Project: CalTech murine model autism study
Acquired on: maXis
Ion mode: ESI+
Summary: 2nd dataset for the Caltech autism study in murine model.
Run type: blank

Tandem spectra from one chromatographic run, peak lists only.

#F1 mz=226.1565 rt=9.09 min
• 80.057 | 9
• 81.069 | 6
• 85.103 | 3
• 102.867 | 4
• 134.977 | 5
• 140.995 | 4
• 144.991 | 5
• 150.050 | 5
• 152.149 | 7
• 159.991 | 6
• 160.997 | 3
• 163.105 | 6
• 179.982 | 5
• 183.841 | 7
• 184.950 | 7
• 184.979 | 4
• 186.948 | 4
• 189.010 | 6
• 193.152 | 4
• 203.135 | 12
• 206.966 | 4
• 212.145 | 64
• 212.790 | 5
• 213.143 | 10
• 214.016 | 5
• 221.150 | 100
• 222.148 | 7
• 223.839 | 7

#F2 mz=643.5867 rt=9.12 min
• 137.010 | 18
• 141.004 | 8
• 146.973 | 9
• 153.003 | 21
• 155.019 | 44
• 157.000 | 7
• 171.012 | 92
• 172.017 | 9
• 206.112 | 7
• 303.065 | 7
• 313.118 | 8
• 330.245 | 11
• 334.264 | 9
• 338.953 | 7
• 346.214 | 11
• 389.266 | 7
• 391.305 | 50
• 392.308 | 11
• 393.312 | 15
• 407.299 | 17
• 408.308 | 27
• 413.074 | 7
• 445.230 | 11
• 459.301 | 8
• 470.764 | 7
• 475.335 | 8
• 640.564 | 9
• 643.587 | 100

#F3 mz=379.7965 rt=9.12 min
• 82.944 | 70
• 127.036 | 72
• 147.085 | 53
• 165.047 | 64
• 191.014 | 89
• 202.997 | 68
• 212.148 | 57
• 215.126 | 68
• 220.144 | 66
• 221.148 | 64
• 238.862 | 68
• 240.156 | 62
• 250.129 | 60
• 253.154 | 55
• 305.175 | 53
• 305.989 | 51
• 318.960 | 53
• 341.207 | 68
• 346.281 | 51
• 358.273 | 68
• 367.288 | 72
• 367.758 | 79
• 368.694 | 53
• 368.782 | 57
• 369.771 | 92
• 370.162 | 57
• 377.267 | 100
• 378.128 | 51

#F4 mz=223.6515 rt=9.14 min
• 90.977 | 12
• 92.918 | 13
• 115.999 | 10
• 139.993 | 8
• 140.994 | 10
• 155.968 | 10
• 160.083 | 10
• 175.972 | 9
• 182.074 | 9
• 182.949 | 11
• 196.863 | 11
• 197.126 | 40
• 198.140 | 14
• 198.976 | 11
• 200.968 | 16
• 200.996 | 10
• 201.873 | 11
• 201.962 | 9
• 203.142 | 12
• 206.196 | 9
• 209.145 | 12
• 211.973 | 9
• 212.143 | 24
• 213.793 | 15
• 221.107 | 10
• 221.148 | 100

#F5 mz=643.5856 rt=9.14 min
• 137.010 | 17
• 153.004 | 12
• 155.016 | 18
• 171.012 | 94
• 226.124 | 9
• 232.137 | 8
• 242.056 | 8
• 249.162 | 6
• 250.977 | 6
• 291.095 | 6
• 323.261 | 7
• 327.260 | 8
• 373.278 | 7
• 384.013 | 8
• 389.282 | 7
• 391.298 | 37
• 392.304 | 20
• 393.302 | 8
• 405.263 | 6
• 407.297 | 14
• 408.309 | 9
• 477.382 | 12
• 479.399 | 7
• 482.216 | 9
• 516.429 | 7
• 557.250 | 8
• 640.484 | 7
• 643.582 | 100

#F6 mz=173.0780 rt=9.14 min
• 90.081 | 11
• 130.062 | 11
• 131.034 | 6
• 133.930 | 12
• 146.059 | 6
• 148.938 | 5
• 148.973 | 6
• 149.939 | 11
• 151.942 | 19
• 153.956 | 6
• 154.966 | 11
• 155.127 | 8
• 167.954 | 11
• 173.077 | 100

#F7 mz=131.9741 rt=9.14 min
• 86.100 | 100
• 96.915 | 18
• 97.010 | 83
• 108.009 | 30
• 108.911 | 26
• 108.950 | 21
• 109.018 | 32
• 111.019 | 88
• 112.018 | 38
• 120.025 | 39
• 121.021 | 31
• 121.967 | 23

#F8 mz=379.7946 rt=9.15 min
• 75.042 | 43
• 94.027 | 45
• 95.018 | 43
• 99.081 | 39
• 148.048 | 49
• 183.102 | 44
• 190.949 | 44
• 207.018 | 47
• 225.141 | 37
• 235.081 | 47
• 242.164 | 44
• 303.820 | 40
• 314.886 | 51
• 323.257 | 59
• 335.152 | 47
• 345.335 | 64
• 348.386 | 60
• 358.761 | 41
• 359.278 | 65
• 359.421 | 44
• 363.318 | 51
• 366.763 | 87
• 367.273 | 100
• 367.754 | 41
• 367.784 | 95
• 368.289 | 65
• 375.251 | 40
• 377.265 | 83

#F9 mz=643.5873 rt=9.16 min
• 121.014 | 14
• 122.012 | 8
• 137.011 | 11
• 138.016 | 7
• 153.003 | 20
• 155.018 | 26
• 171.015 | 65
• 171.993 | 7
• 172.013 | 6
• 195.104 | 7
• 270.138 | 6
• 270.764 | 7
• 279.204 | 6
• 312.177 | 6
• 321.253 | 6
• 330.252 | 6
• 389.293 | 8
• 391.300 | 29
• 392.293 | 10
• 407.265 | 6
• 408.305 | 10
• 444.715 | 6
• 476.710 | 6
• 553.398 | 6
• 597.446 | 6
• 640.544 | 6
• 641.555 | 8
• 643.586 | 100

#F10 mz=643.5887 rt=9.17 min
• 137.010 | 17
• 139.019 | 4
• 153.001 | 5
• 155.018 | 15
• 170.971 | 5
• 171.012 | 55
• 172.016 | 5
• 173.014 | 4
• 189.023 | 5
• 219.116 | 5
• 321.745 | 5
• 322.714 | 4
• 365.294 | 4
• 391.310 | 25
• 392.316 | 7
• 407.301 | 6
• 408.308 | 7
• 409.296 | 5
• 423.368 | 4
• 455.994 | 4
• 469.846 | 5
• 477.387 | 6
• 477.892 | 4
• 480.331 | 4
• 623.567 | 4
• 625.482 | 5
• 640.551 | 6
• 643.588 | 100

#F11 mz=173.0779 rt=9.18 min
• 84.952 | 16
• 113.019 | 11
• 131.911 | 9
• 144.986 | 15
• 149.941 | 15
• 150.016 | 14
• 151.941 | 12
• 153.942 | 5
• 154.058 | 12
• 156.974 | 9
• 159.124 | 21
• 169.951 | 15
• 173.078 | 100

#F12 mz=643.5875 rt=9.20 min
• 97.101 | 7
• 121.013 | 19
• 137.008 | 17
• 138.140 | 8
• 153.002 | 46
• 155.019 | 15
• 171.013 | 61
• 173.016 | 7
• 194.115 | 7
• 253.911 | 8
• 278.224 | 7
• 287.873 | 7
• 305.120 | 7
• 309.198 | 8
• 310.921 | 7
• 319.143 | 9
• 348.020 | 11
• 391.306 | 59
• 407.295 | 15
• 433.211 | 7
• 467.305 | 7
• 476.106 | 9
• 477.881 | 10
• 478.403 | 11
• 491.169 | 7
• 515.426 | 9
• 640.920 | 8
• 643.588 | 100

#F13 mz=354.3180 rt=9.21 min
• 75.026 | 4
• 77.006 | 3
• 81.069 | 2
• 83.088 | 3
• 85.102 | 4
• 89.038 | 3
• 95.015 | 15
• 99.062 | 6
• 107.050 | 5
• 117.073 | 11
• 131.089 | 6
• 135.083 | 4
• 147.083 | 8
• 149.101 | 5
• 163.124 | 3
• 287.266 | 3
• 313.249 | 4
• 313.291 | 12
• 314.293 | 6
• 331.301 | 86
• 332.305 | 16
• 333.309 | 3
• 334.268 | 2
• 338.342 | 21
• 339.343 | 3
• 349.316 | 17
• 350.309 | 3
• 354.319 | 100

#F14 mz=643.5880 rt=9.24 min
• 121.015 | 9
• 137.005 | 14
• 153.009 | 15
• 155.018 | 13
• 171.013 | 55
• 172.014 | 11
• 173.012 | 11
• 175.137 | 6
• 188.127 | 6
• 303.009 | 5
• 315.956 | 5
• 317.182 | 6
• 327.242 | 6
• 370.280 | 9
• 391.302 | 29
• 392.299 | 7
• 404.177 | 5
• 407.303 | 7
• 460.220 | 5
• 468.520 | 6
• 477.393 | 14
• 478.414 | 6
• 516.437 | 5
• 523.416 | 5
• 601.393 | 5
• 640.561 | 5
• 641.591 | 6
• 643.591 | 100

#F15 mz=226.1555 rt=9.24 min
• 97.099 | 4
• 117.980 | 12
• 119.974 | 3
• 127.117 | 5
• 133.975 | 4
• 143.958 | 6
• 161.977 | 5
• 162.007 | 4
• 179.978 | 6
• 184.982 | 12
• 191.146 | 4
• 193.117 | 5
• 193.161 | 4
• 196.114 | 5
• 202.003 | 4
• 203.108 | 4
• 203.138 | 11
• 204.157 | 8
• 204.966 | 4
• 205.055 | 3
• 206.121 | 4
• 210.876 | 6
• 211.142 | 6
• 212.143 | 29
• 213.142 | 4
• 217.152 | 5
• 221.113 | 4
• 221.148 | 100

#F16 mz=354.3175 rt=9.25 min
• 75.026 | 4
• 77.005 | 6
• 79.021 | 2
• 83.088 | 2
• 89.041 | 2
• 93.040 | 2
• 95.016 | 8
• 97.103 | 3
• 100.063 | 2
• 117.073 | 6
• 118.075 | 2
• 131.088 | 4
• 145.105 | 4
• 147.084 | 5
• 149.095 | 5
• 203.191 | 2
• 247.043 | 2
• 313.249 | 2
• 313.292 | 13
• 314.296 | 2
• 330.258 | 2
• 331.302 | 82
• 332.310 | 13
• 333.305 | 6
• 338.344 | 12
• 349.312 | 11
• 350.316 | 6
• 354.319 | 100

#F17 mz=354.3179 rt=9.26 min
• 75.026 | 6
• 77.005 | 5
• 95.016 | 8
• 97.103 | 5
• 99.063 | 3
• 103.060 | 2
• 117.072 | 11
• 131.087 | 4
• 147.084 | 3
• 149.101 | 3
• 161.096 | 2
• 167.108 | 2
• 204.122 | 2
• 295.284 | 2
• 312.250 | 2
• 313.292 | 15
• 314.295 | 5
• 321.321 | 2
• 330.246 | 2
• 331.261 | 5
• 331.302 | 75
• 332.306 | 20
• 333.303 | 4
• 338.341 | 12
• 349.317 | 8
• 350.314 | 6
• 351.322 | 2
• 354.318 | 100

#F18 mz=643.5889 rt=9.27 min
• 121.011 | 6
• 122.016 | 5
• 137.008 | 18
• 139.028 | 8
• 153.003 | 7
• 155.017 | 18
• 157.017 | 4
• 171.015 | 51
• 172.012 | 5
• 173.008 | 10
• 175.015 | 5
• 210.972 | 5
• 245.015 | 5
• 277.179 | 7
• 311.241 | 5
• 359.239 | 6
• 389.288 | 5
• 391.304 | 32
• 392.304 | 9
• 407.303 | 12
• 408.295 | 9
• 409.304 | 6
• 477.392 | 7
• 490.396 | 5
• 544.680 | 5
• 624.727 | 5
• 640.550 | 8
• 643.584 | 100

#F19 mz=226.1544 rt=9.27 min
• 85.102 | 7
• 97.990 | 4
• 112.121 | 4
• 116.966 | 5
• 117.977 | 6
• 117.985 | 6
• 122.033 | 5
• 141.984 | 4
• 151.148 | 4
• 161.966 | 5
• 166.981 | 4
• 168.099 | 4
• 184.985 | 10
• 186.042 | 5
• 186.110 | 5
• 186.966 | 6
• 189.123 | 10
• 194.132 | 5
• 203.137 | 11
• 212.147 | 30
• 213.142 | 6
• 214.108 | 4
• 220.146 | 5
• 220.886 | 5
• 221.120 | 8
• 221.149 | 100
• 222.155 | 9
• 223.896 | 6

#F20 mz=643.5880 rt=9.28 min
• 121.016 | 5
• 137.008 | 5
• 153.001 | 17
• 155.018 | 23
• 156.999 | 3
• 171.014 | 36
• 172.013 | 4
• 173.005 | 3
• 233.064 | 3
• 323.260 | 5
• 341.236 | 3
• 370.285 | 4
• 391.306 | 25
• 392.316 | 10
• 407.296 | 10
• 408.311 | 4
• 458.130 | 3
• 475.163 | 3
• 476.385 | 5
• 476.871 | 3
• 477.391 | 5
• 478.390 | 4
• 537.358 | 3
• 583.326 | 3
• 611.993 | 3
• 627.415 | 3
• 640.545 | 4
• 643.591 | 100

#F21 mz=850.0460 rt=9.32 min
• 81.074 | 2
• 173.994 | 3
• 203.143 | 3
• 212.147 | 3
• 317.941 | 3
• 359.279 | 3
• 359.780 | 4
• 368.283 | 3
• 368.790 | 5
• 369.260 | 3
• 380.023 | 3
• 431.952 | 3
• 451.955 | 3
• 515.427 | 4
• 515.916 | 9
• 516.422 | 10
• 516.932 | 2
• 520.779 | 2
• 524.690 | 4
• 535.940 | 4
• 635.962 | 3
• 675.975 | 9
• 807.896 | 4
• 807.996 | 100
• 809.001 | 11
• 809.996 | 4
• 835.211 | 2
• 850.039 | 28

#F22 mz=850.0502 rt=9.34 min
• 153.988 | 3
• 175.996 | 3
• 292.927 | 3
• 299.924 | 3
• 339.945 | 3
• 359.281 | 3
• 359.778 | 4
• 359.945 | 2
• 360.785 | 2
• 368.284 | 5
• 369.282 | 3
• 375.193 | 2
• 391.307 | 2
• 431.952 | 4
• 463.001 | 2
• 507.349 | 2
• 515.924 | 4
• 516.920 | 3
• 543.971 | 2
• 583.974 | 2
• 675.974 | 8
• 765.963 | 3
• 807.789 | 3
• 807.863 | 3
• 808.002 | 100
• 809.005 | 16
• 815.552 | 3
• 850.049 | 24

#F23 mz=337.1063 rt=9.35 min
• 125.022 | 15
• 140.984 | 9
• 143.103 | 11
• 151.150 | 9
• 151.945 | 13
• 165.070 | 12
• 189.005 | 11
• 199.206 | 11
• 203.073 | 11
• 207.133 | 14
• 214.866 | 9
• 216.987 | 9
• 247.887 | 7
• 249.066 | 7
• 262.905 | 5
• 293.884 | 8
• 295.823 | 12
• 303.308 | 10
• 317.317 | 11
• 321.309 | 10
• 327.773 | 15
• 329.200 | 7
• 331.222 | 14
• 335.108 | 13
• 335.198 | 12
• 335.295 | 11
• 337.104 | 100

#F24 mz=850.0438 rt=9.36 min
• 184.073 | 5
• 221.135 | 5
• 234.959 | 5
• 295.134 | 4
• 319.935 | 8
• 339.929 | 5
• 350.281 | 5
• 359.277 | 7
• 369.285 | 6
• 429.941 | 4
• 515.436 | 10
• 515.929 | 9
• 516.375 | 4
• 516.427 | 9
• 516.921 | 5
• 537.115 | 5
• 543.970 | 7
• 563.983 | 4
• 610.587 | 5
• 675.977 | 13
• 695.992 | 7
• 756.563 | 5
• 808.003 | 100
• 808.924 | 4
• 808.984 | 15
• 825.044 | 4
• 848.525 | 4
• 850.048 | 41

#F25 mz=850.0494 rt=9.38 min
• 85.101 | 4
• 217.168 | 4
• 233.145 | 4
• 245.929 | 3
• 359.950 | 5
• 368.285 | 5
• 380.903 | 3
• 390.864 | 3
• 502.889 | 3
• 515.419 | 7
• 515.920 | 7
• 524.914 | 5
• 535.939 | 3
• 563.972 | 5
• 565.965 | 4
• 657.190 | 4
• 675.984 | 6
• 676.999 | 4
• 768.461 | 3
• 779.706 | 3
• 806.095 | 4
• 807.805 | 4
• 807.849 | 4
• 807.998 | 100
• 808.996 | 15
• 810.016 | 4
• 843.020 | 4
• 850.051 | 29

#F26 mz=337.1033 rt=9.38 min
• 81.067 | 11
• 93.037 | 11
• 109.103 | 13
• 115.074 | 15
• 123.057 | 10
• 151.090 | 13
• 166.062 | 12
• 168.102 | 10
• 174.008 | 17
• 179.068 | 12
• 183.062 | 12
• 194.060 | 10
• 197.046 | 12
• 199.090 | 12
• 204.022 | 15
• 209.101 | 10
• 218.083 | 14
• 259.123 | 9
• 264.822 | 14
• 273.141 | 15
• 279.229 | 16
• 319.230 | 10
• 319.280 | 11
• 321.245 | 11
• 331.201 | 9
• 335.168 | 9
• 335.261 | 11
• 337.099 | 100

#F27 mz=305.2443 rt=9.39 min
• 81.071 | 4
• 117.091 | 4
• 131.069 | 3
• 149.026 | 2
• 170.116 | 4
• 175.140 | 2
• 190.978 | 4
• 213.042 | 3
• 228.173 | 3
• 251.129 | 3
• 260.164 | 2
• 261.122 | 2
• 261.936 | 3
• 264.903 | 2
• 268.276 | 2
• 272.065 | 3
• 289.282 | 3
• 294.889 | 4
• 301.185 | 4
• 301.259 | 2
• 303.120 | 1
• 303.141 | 2
• 303.237 | 2
• 305.244 | 100

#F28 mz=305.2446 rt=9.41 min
• 75.046 | 4
• 77.007 | 3
• 83.078 | 3
• 95.082 | 2
• 107.070 | 6
• 108.071 | 3
• 139.968 | 3
• 149.131 | 3
• 153.938 | 2
• 156.893 | 3
• 172.900 | 2
• 173.062 | 2
• 176.980 | 2
• 184.987 | 2
• 189.170 | 3
• 226.920 | 3
• 231.008 | 3
• 231.096 | 2
• 236.883 | 3
• 254.877 | 4
• 261.922 | 5
• 262.934 | 2
• 267.074 | 4
• 285.217 | 4
• 298.997 | 3
• 303.098 | 3
• 303.239 | 4
• 305.243 | 100

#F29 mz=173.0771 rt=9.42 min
• 90.904 | 8
• 131.064 | 7
• 131.085 | 7
• 132.003 | 9
• 133.927 | 13
• 135.969 | 5
• 148.980 | 7
• 149.938 | 20
• 151.012 | 4
• 151.938 | 18
• 169.916 | 4
• 169.951 | 4
• 170.973 | 10
• 173.078 | 100

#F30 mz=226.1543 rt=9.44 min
• 111.121 | 5
• 116.968 | 6
• 117.978 | 6
• 118.967 | 4
• 151.151 | 5
• 152.989 | 7
• 179.005 | 6
• 179.106 | 6
• 179.974 | 15
• 182.125 | 5
• 184.061 | 5
• 185.126 | 6
• 190.117 | 11
• 203.141 | 11
• 205.015 | 5
• 205.050 | 4
• 206.125 | 5
• 206.205 | 7
• 207.127 | 5
• 210.009 | 4
• 212.145 | 55
• 212.846 | 7
• 213.164 | 5
• 214.129 | 4
• 221.148 | 100
• 222.151 | 8
• 222.961 | 5
• 224.148 | 5

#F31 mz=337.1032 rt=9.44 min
• 141.937 | 10
• 150.062 | 7
• 150.100 | 11
• 151.097 | 8
• 177.164 | 9
• 181.080 | 8
• 216.003 | 7
• 220.887 | 7
• 249.143 | 8
• 251.105 | 7
• 255.091 | 8
• 268.121 | 10
• 277.882 | 10
• 279.230 | 8
• 285.037 | 7
• 290.203 | 13
• 293.103 | 7
• 297.064 | 10
• 299.192 | 7
• 301.179 | 8
• 302.235 | 7
• 310.882 | 9
• 318.320 | 10
• 319.253 | 15
• 319.291 | 7
• 326.175 | 8
• 328.265 | 13
• 337.105 | 100

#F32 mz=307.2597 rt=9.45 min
• 87.042 | 2
• 107.070 | 7
• 111.012 | 2
• 159.989 | 2
• 163.112 | 4
• 168.043 | 3
• 193.136 | 2
• 195.168 | 2
• 199.019 | 2
• 204.028 | 2
• 207.141 | 2
• 218.987 | 2
• 220.908 | 2
• 228.919 | 2
• 238.916 | 5
• 254.162 | 2
• 259.242 | 2
• 261.929 | 7
• 276.036 | 2
• 277.957 | 4
• 283.159 | 2
• 284.195 | 3
• 288.267 | 2
• 288.960 | 2
• 289.272 | 4
• 303.700 | 2
• 305.245 | 85
• 307.259 | 100

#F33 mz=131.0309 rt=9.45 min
• 75.030 | 36
• 88.006 | 36
• 88.908 | 36
• 97.010 | 33
• 111.017 | 100
• 113.954 | 38
• 114.964 | 39
• 118.031 | 42
• 118.956 | 29
• 118.980 | 52
• 120.025 | 43

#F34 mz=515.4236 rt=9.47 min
• 132.092 | 13
• 147.084 | 13
• 161.094 | 16
• 185.095 | 16
• 190.021 | 14
• 207.128 | 16
• 217.954 | 13
• 221.135 | 21
• 242.143 | 26
• 250.138 | 17
• 305.254 | 15
• 307.265 | 19
• 329.130 | 13
• 336.255 | 13
• 336.273 | 19
• 351.258 | 17
• 359.285 | 100
• 359.776 | 20
• 360.280 | 24
• 361.230 | 15
• 368.288 | 97
• 368.786 | 69
• 369.290 | 24
• 380.293 | 15
• 420.060 | 15
• 424.200 | 17
• 466.266 | 14
• 471.978 | 21

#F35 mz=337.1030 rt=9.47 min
• 111.008 | 8
• 113.130 | 7
• 132.975 | 8
• 133.969 | 14
• 134.969 | 6
• 147.946 | 7
• 167.062 | 15
• 183.964 | 7
• 191.014 | 9
• 196.962 | 7
• 208.882 | 7
• 215.158 | 7
• 220.102 | 8
• 234.106 | 11
• 241.003 | 6
• 262.988 | 7
• 290.198 | 7
• 294.118 | 7
• 295.828 | 6
• 296.201 | 7
• 313.149 | 10
• 318.118 | 15
• 318.312 | 10
• 323.734 | 13
• 329.202 | 7
• 331.205 | 6
• 335.223 | 8
• 337.104 | 100

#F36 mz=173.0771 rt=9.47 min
• 130.931 | 13
• 131.924 | 13
• 132.904 | 8
• 139.048 | 13
• 146.012 | 14
• 148.948 | 16
• 149.941 | 15
• 149.982 | 13
• 150.910 | 17
• 150.981 | 10
• 151.940 | 22
• 155.970 | 12
• 161.054 | 14
• 167.945 | 8
• 173.076 | 100

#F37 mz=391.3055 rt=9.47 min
• 149.023 | 7
• 178.115 | 7
• 193.112 | 5
• 212.118 | 7
• 221.147 | 27
• 223.004 | 6
• 233.140 | 11
• 242.147 | 14
• 252.941 | 5
• 261.116 | 7
• 285.144 | 7
• 308.201 | 6
• 350.294 | 7
• 350.791 | 6
• 353.282 | 11
• 359.204 | 6
• 359.282 | 92
• 359.782 | 30
• 360.276 | 10
• 361.290 | 6
• 367.938 | 5
• 368.289 | 100
• 368.734 | 7
• 368.792 | 49
• 369.285 | 25
• 378.296 | 5
• 379.800 | 8
• 389.243 | 9

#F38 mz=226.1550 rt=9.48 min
• 109.095 | 4
• 118.989 | 4
• 125.131 | 3
• 130.982 | 3
• 135.128 | 6
• 161.971 | 10
• 168.009 | 3
• 178.069 | 4
• 178.094 | 4
• 178.997 | 3
• 181.023 | 4
• 181.821 | 5
• 182.120 | 5
• 184.980 | 4
• 192.910 | 5
• 193.114 | 3
• 200.124 | 15
• 203.141 | 23
• 210.820 | 4
• 212.146 | 56
• 212.842 | 3
• 213.059 | 3
• 213.144 | 9
• 220.874 | 3
• 221.150 | 100
• 222.140 | 5
• 224.153 | 8

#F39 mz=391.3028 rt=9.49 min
• 127.147 | 5
• 132.961 | 6
• 134.984 | 5
• 172.145 | 7
• 207.767 | 5
• 212.144 | 23
• 221.156 | 11
• 233.139 | 10
• 242.151 | 7
• 251.151 | 7
• 317.191 | 5
• 350.277 | 15
• 353.281 | 8
• 359.198 | 5
• 359.284 | 57
• 359.437 | 5
• 359.785 | 39
• 360.287 | 12
• 361.284 | 7
• 368.287 | 100
• 368.742 | 5
• 368.785 | 42
• 369.287 | 20
• 369.452 | 5
• 369.785 | 12
• 369.963 | 5
• 377.295 | 12
• 379.801 | 12

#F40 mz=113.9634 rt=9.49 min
• 89.953 | 68
• 90.947 | 34
• 91.003 | 33
• 99.009 | 40
• 100.949 | 46
• 113.964 | 100

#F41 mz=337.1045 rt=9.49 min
• 74.929 | 5
• 140.070 | 6
• 167.067 | 5
• 170.119 | 9
• 175.022 | 6
• 185.930 | 5
• 191.014 | 6
• 199.949 | 8
• 201.159 | 11
• 205.191 | 7
• 249.106 | 10
• 258.856 | 5
• 277.207 | 7
• 279.122 | 7
• 298.237 | 6
• 306.969 | 6
• 318.862 | 5
• 319.112 | 10
• 319.223 | 5
• 319.251 | 5
• 324.173 | 11
• 324.240 | 9
• 328.778 | 9
• 329.205 | 8
• 329.290 | 8
• 335.220 | 9
• 335.276 | 7
• 337.103 | 100

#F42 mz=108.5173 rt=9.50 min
• 87.005 | 44
• 96.010 | 100
• 98.013 | 61
• 105.018 | 28
• 106.014 | 29

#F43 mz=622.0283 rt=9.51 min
• 85.029 | 3
• 171.013 | 6
• 177.008 | 3
• 183.991 | 3
• 213.963 | 3
• 221.154 | 2
• 228.054 | 3
• 236.901 | 2
• 243.938 | 4
• 253.887 | 3
• 261.117 | 3
• 267.943 | 4
• 276.209 | 3
• 281.181 | 2
• 299.673 | 3
• 300.717 | 4
• 305.217 | 2
• 323.255 | 5
• 339.249 | 3
• 365.305 | 3
• 371.958 | 3
• 415.169 | 3
• 455.370 | 3
• 478.003 | 5
• 540.022 | 6
• 558.021 | 3
• 619.370 | 6
• 622.029 | 100

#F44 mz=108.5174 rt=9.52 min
• 87.005 | 33
• 96.008 | 19
• 98.013 | 100
• 104.035 | 21
• 105.014 | 19

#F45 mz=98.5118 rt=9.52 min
• 86.007 | 13
• 87.004 | 100
• 96.010 | 54
• 97.009 | 71

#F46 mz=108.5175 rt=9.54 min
• 77.022 | 30
• 86.006 | 27
• 87.005 | 79
• 88.001 | 34
• 90.944 | 24
• 96.011 | 100
• 98.014 | 60
• 98.951 | 21
• 99.015 | 23
• 105.033 | 59
• 106.016 | 43

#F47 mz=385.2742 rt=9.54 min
• 83.088 | 9
• 101.041 | 9
• 128.024 | 11
• 141.033 | 8
• 143.012 | 48
• 143.086 | 10
• 149.020 | 9
• 151.042 | 7
• 157.032 | 14
• 165.009 | 8
• 169.044 | 12
• 209.014 | 8
• 234.164 | 10
• 252.907 | 10
• 259.154 | 9
• 307.186 | 8
• 326.152 | 8
• 334.217 | 8
• 351.299 | 10
• 355.284 | 9
• 361.311 | 8
• 363.304 | 8
• 366.300 | 16
• 383.226 | 14
• 383.274 | 35
• 383.318 | 14
• 383.371 | 9
• 385.275 | 100

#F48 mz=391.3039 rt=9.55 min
• 198.127 | 10
• 201.193 | 8
• 221.149 | 8
• 233.141 | 11
• 242.143 | 29
• 251.154 | 7
• 267.271 | 7
• 293.067 | 6
• 303.164 | 8
• 307.100 | 6
• 345.794 | 7
• 350.267 | 6
• 350.780 | 10
• 351.269 | 8
• 353.283 | 12
• 359.286 | 95
• 359.728 | 8
• 359.785 | 55
• 360.284 | 11
• 360.783 | 10
• 363.273 | 7
• 364.862 | 7
• 368.237 | 7
• 368.287 | 100
• 368.730 | 6
• 368.789 | 66
• 369.287 | 33
• 389.247 | 7

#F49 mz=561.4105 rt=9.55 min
• 101.095 | 20
• 117.073 | 13
• 117.090 | 73
• 132.962 | 15
• 136.966 | 13
• 146.116 | 16
• 152.025 | 14
• 169.972 | 12
• 175.134 | 100
• 204.144 | 19
• 232.089 | 12
• 233.176 | 37
• 249.164 | 11
• 251.183 | 24
• 257.101 | 11
• 262.195 | 30
• 266.999 | 16
• 282.271 | 15
• 291.211 | 17
• 356.289 | 16
• 359.276 | 19
• 389.693 | 11
• 396.285 | 20
• 409.158 | 11
• 529.235 | 16
• 539.818 | 11
• 559.140 | 24
• 559.384 | 88

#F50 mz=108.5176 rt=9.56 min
• 74.938 | 13
• 87.005 | 20
• 89.003 | 15
• 91.007 | 20
• 95.030 | 26
• 95.893 | 9
• 96.010 | 52
• 96.048 | 22
• 98.013 | 100
• 103.062 | 27
• 104.036 | 19

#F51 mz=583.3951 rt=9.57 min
• 117.091 | 8
• 135.097 | 2
• 175.131 | 4
• 186.129 | 4
• 213.014 | 3
• 215.144 | 8
• 233.173 | 3
• 236.072 | 2
• 280.250 | 2
• 291.215 | 2
• 305.221 | 4
• 305.248 | 9
• 316.114 | 2
• 316.998 | 2
• 331.297 | 2
• 350.313 | 2
• 377.237 | 2
• 389.252 | 5
• 419.310 | 2
• 431.828 | 2
• 433.282 | 2
• 524.409 | 5
• 572.362 | 3
• 572.915 | 5
• 580.387 | 6
• 580.913 | 11
• 581.406 | 6
• 583.395 | 100
